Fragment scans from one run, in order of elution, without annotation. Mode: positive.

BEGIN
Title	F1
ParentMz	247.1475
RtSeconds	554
#M/Z Intensity
80.908 21
83.020 28
104.956 33
107.023 130
124.053 1000
148.057 258
165.085 31
184.864 38
189.088 26
END

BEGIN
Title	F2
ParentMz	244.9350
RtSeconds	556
#M/Z Intensity
80.906 216
82.904 44
83.020 27
104.955 88
107.023 68
124.053 1000
125.056 41
148.056 157
149.055 22
154.047 28
165.085 58
184.863 44
189.090 16
END

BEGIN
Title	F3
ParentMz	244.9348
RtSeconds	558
#M/Z Intensity
65.990 11
80.906 125
82.904 30
83.019 47
104.956 46
107.024 97
124.053 1000
125.054 26
148.057 207
165.086 85
184.864 24
189.086 19
END

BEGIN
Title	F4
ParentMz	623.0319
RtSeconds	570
#M/Z Intensity
125.959 40
228.962 120
269.920 62
289.928 78
290.912 54
320.931 40
329.942 38
331.941 150
333.935 59
351.948 110
352.933 40
353.946 39
373.957 42
393.963 242
413.971 190
415.966 142
416.950 37
455.980 222
457.976 68
475.989 249
477.984 364
540.003 974
541.005 122
558.015 303
559.015 44
602.021 43
623.032 1000
END

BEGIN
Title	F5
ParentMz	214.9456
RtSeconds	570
#M/Z Intensity
64.933 71
70.915 94
72.893 164
90.864 83
90.907 96
98.937 71
111.948 83
114.914 79
130.931 118
131.897 157
131.941 165
132.927 1000
133.941 83
142.924 178
148.941 48
149.952 156
150.939 731
155.947 90
168.951 48
173.960 85
174.955 85
END

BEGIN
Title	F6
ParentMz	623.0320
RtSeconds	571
#M/Z Intensity
125.958 41
228.960 33
269.923 40
274.915 34
287.931 52
289.927 82
290.912 43
291.925 49
309.935 35
331.943 136
351.952 79
353.942 52
371.959 35
373.953 36
393.962 233
395.957 38
413.970 147
415.965 143
455.981 193
457.978 72
475.989 238
477.984 367
540.003 1000
541.010 92
558.014 304
559.020 34
623.031 940
END

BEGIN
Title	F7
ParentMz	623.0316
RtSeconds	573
#M/Z Intensity
125.958 38
269.917 53
287.934 49
289.929 92
290.912 54
291.923 40
292.907 39
309.936 38
311.938 43
329.945 42
331.942 124
349.955 44
351.949 104
353.947 51
373.953 51
393.962 263
395.958 51
413.969 163
415.964 140
455.982 205
457.976 74
475.988 269
477.984 425
478.981 38
540.004 1000
541.006 126
558.015 353
623.032 949
END

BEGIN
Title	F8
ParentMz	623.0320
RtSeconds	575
#M/Z Intensity
125.958 46
269.921 43
287.931 36
289.928 60
290.911 54
291.924 39
311.933 40
331.940 120
333.936 54
351.948 92
352.932 40
373.954 51
393.961 243
395.958 44
413.968 148
415.966 128
455.980 215
457.975 65
475.990 222
477.984 332
478.981 39
540.003 1000
541.004 121
558.014 309
623.032 904
END

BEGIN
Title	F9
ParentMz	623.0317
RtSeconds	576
#M/Z Intensity
125.958 36
269.920 36
287.932 41
289.928 69
290.912 48
291.924 37
311.933 37
331.942 148
333.938 36
351.949 93
352.931 44
353.946 41
373.956 63
393.961 248
395.958 37
413.969 144
415.967 150
416.951 36
455.981 216
457.979 60
475.989 219
477.984 349
478.981 49
540.004 1000
541.005 120
558.015 318
623.031 870
END

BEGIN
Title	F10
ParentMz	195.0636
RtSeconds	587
#M/Z Intensity
70.021 42
70.898 34
70.914 195
72.894 443
83.019 42
88.929 33
90.908 157
98.022 27
100.906 36
109.003 30
110.035 148
111.949 102
114.912 137
123.009 102
124.078 37
129.962 35
130.931 108
132.926 1000
138.035 476
140.927 30
142.923 313
148.943 81
150.939 940
154.044 27
155.945 100
168.952 144
173.959 87
195.063 103
END

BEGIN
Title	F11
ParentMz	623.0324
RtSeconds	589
#M/Z Intensity
125.958 46
269.919 64
287.931 61
289.930 72
290.913 60
291.925 45
309.938 39
311.935 41
329.945 51
331.942 148
333.937 48
351.950 110
353.945 53
373.954 51
393.962 258
395.959 49
413.969 169
415.965 142
455.981 230
457.977 72
475.989 228
477.984 402
478.983 42
540.004 1000
541.006 119
558.014 341
559.017 41
623.032 931
END

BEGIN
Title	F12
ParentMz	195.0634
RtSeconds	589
#M/Z Intensity
70.898 29
70.914 221
72.894 387
83.020 35
90.909 112
100.905 53
108.922 24
109.004 29
110.035 179
111.949 118
113.928 29
114.913 137
123.009 98
124.078 29
129.962 46
130.931 71
132.926 1000
138.035 635
139.036 25
140.928 26
142.923 253
148.943 110
150.939 996
154.044 53
155.945 142
168.952 134
173.958 108
195.064 193
END

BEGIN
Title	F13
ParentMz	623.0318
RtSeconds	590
#M/Z Intensity
125.958 38
245.918 37
269.920 59
287.931 40
289.927 75
290.912 53
291.923 43
309.938 39
311.934 39
329.946 43
331.941 145
351.949 106
353.945 55
373.956 48
391.966 38
393.963 252
395.959 44
413.970 149
415.965 129
455.981 203
457.978 67
475.989 226
477.985 362
478.984 42
540.004 1000
541.005 94
558.014 305
623.031 873
END

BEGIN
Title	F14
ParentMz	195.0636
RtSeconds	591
#M/Z Intensity
70.022 26
70.898 29
70.914 153
72.894 334
83.020 49
88.928 58
90.908 102
98.023 24
100.905 28
108.922 35
109.003 35
110.036 174
111.949 117
114.912 87
123.009 124
129.961 49
130.930 62
132.926 899
138.035 683
139.038 49
142.923 223
148.943 83
150.939 1000
154.046 45
155.945 100
168.951 127
173.958 79
195.064 172
END

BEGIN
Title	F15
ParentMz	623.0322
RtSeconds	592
#M/Z Intensity
125.959 44
245.919 40
269.920 40
274.916 41
287.932 48
289.928 79
290.913 57
291.924 48
309.937 40
311.934 38
329.945 46
331.941 134
333.937 47
351.948 89
353.945 50
373.954 53
393.962 226
413.969 152
415.964 124
455.982 215
457.977 67
475.989 249
477.984 403
478.982 49
540.003 1000
541.006 90
558.015 323
623.032 908
END

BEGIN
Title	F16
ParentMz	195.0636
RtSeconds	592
#M/Z Intensity
70.021 38
70.914 197
72.894 340
83.019 48
88.930 33
90.909 113
98.022 40
100.906 34
108.922 36
109.003 52
110.035 238
111.948 122
114.913 128
123.009 91
130.930 84
132.926 1000
138.035 943
139.037 80
140.925 27
142.923 283
148.944 58
150.939 836
154.044 48
155.945 101
168.952 152
169.105 26
173.958 102
195.063 219
END

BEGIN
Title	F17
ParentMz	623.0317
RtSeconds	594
#M/Z Intensity
125.958 46
269.919 50
274.915 36
287.932 52
289.928 88
290.912 53
291.923 51
311.933 51
329.947 47
331.941 137
351.949 107
352.933 35
353.945 55
373.954 42
391.967 42
393.962 233
395.957 55
413.968 174
415.965 133
455.982 222
457.978 71
475.989 245
477.985 385
478.984 35
540.003 1000
541.008 116
558.015 332
623.031 893
END

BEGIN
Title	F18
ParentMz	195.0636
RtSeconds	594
#M/Z Intensity
68.918 24
70.914 217
72.894 396
83.019 66
88.928 44
90.908 113
100.906 34
108.923 26
109.003 56
110.035 286
111.948 104
114.913 126
123.009 154
124.078 51
129.961 49
130.930 80
132.926 1000
138.035 878
139.038 67
142.923 205
148.943 62
150.939 833
154.045 55
155.946 81
168.953 105
173.957 83
181.108 25
195.062 177
END

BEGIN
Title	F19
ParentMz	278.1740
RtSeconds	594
#M/Z Intensity
91.015 419
98.937 604
104.999 111
105.034 463
115.020 230
116.951 249
117.036 470
118.038 88
129.038 183
132.927 222
134.964 196
150.939 214
155.057 389
156.058 87
178.051 243
179.060 364
191.061 1000
192.064 178
203.062 243
204.069 331
205.078 410
217.082 202
218.088 572
219.033 99
219.088 115
233.113 533
237.043 124
278.173 291
END

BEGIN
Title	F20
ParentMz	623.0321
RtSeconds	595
#M/Z Intensity
269.920 56
287.932 35
289.928 64
290.911 53
291.924 51
311.934 38
329.945 35
331.942 110
333.937 40
351.950 86
353.943 40
393.962 235
395.958 48
413.969 136
415.964 141
455.982 198
457.978 57
475.989 230
477.984 407
540.003 1000
541.004 84
558.015 312
623.032 913
END

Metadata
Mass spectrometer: impact HD
Sample: run type: pooled QC
Data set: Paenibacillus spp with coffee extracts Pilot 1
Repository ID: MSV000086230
